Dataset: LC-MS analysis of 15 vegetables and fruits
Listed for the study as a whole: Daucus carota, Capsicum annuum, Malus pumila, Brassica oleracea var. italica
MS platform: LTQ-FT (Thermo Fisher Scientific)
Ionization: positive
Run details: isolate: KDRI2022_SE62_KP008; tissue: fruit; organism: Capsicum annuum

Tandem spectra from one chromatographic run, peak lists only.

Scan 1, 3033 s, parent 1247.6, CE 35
662.5;9,795.4;16,1058.4;100,1230.5;13

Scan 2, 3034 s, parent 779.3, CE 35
319.4;29,326.2;29,439.3;75,457.4;50,471.4;72,616.6;36,617.6;96,633.0;100,733.7;59,760.1;39

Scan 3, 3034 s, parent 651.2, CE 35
272.7;36,309.0;43,325.1;22,326.9;5,333.5;6,376.5;7,470.7;52,488.8;100,505.4;6,632.8;55

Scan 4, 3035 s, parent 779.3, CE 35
272.5;33,306.4;100,308.2;36,309.2;85,471.0;25,599.4;47,616.5;39,625.3;31,746.4;39,760.5;47

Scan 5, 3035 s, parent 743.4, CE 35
335.3;40,367.5;100,398.5;56,416.8;65,419.3;58,563.2;56,597.1;74,612.8;55,662.5;87,724.9;99

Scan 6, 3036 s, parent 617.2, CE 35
239.1;13,293.0;100,309.1;30,335.5;29,339.2;16,451.1;17,453.8;18,455.2;22,470.9;34,581.3;16

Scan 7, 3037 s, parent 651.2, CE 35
272.7;33,308.7;47,309.4;19,325.2;19,442.6;14,470.6;100,488.9;36,505.2;13,515.9;17,632.7;28

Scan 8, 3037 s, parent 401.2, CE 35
193.0;12,195.1;58,237.1;60,243.2;19,261.1;34,279.1;14,347.1;28,365.2;33,382.5;9,383.3;100

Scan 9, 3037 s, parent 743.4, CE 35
239.0;39,361.4;62,384.8;52,399.2;58,475.0;48,581.2;100,597.0;41,603.0;42,689.4;52,725.3;47

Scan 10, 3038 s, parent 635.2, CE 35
239.1;15,293.0;60,301.2;32,308.8;35,418.6;24,454.7;84,489.2;34,562.3;24,616.3;39,617.0;100

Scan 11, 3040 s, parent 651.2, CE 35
254.6;18,272.7;19,308.8;64,325.0;9,327.0;14,469.8;8,470.7;100,488.8;82,559.3;10,632.8;72

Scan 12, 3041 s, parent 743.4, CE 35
279.1;100,401.4;47,580.6;58,647.6;75,725.3;46,726.6;33
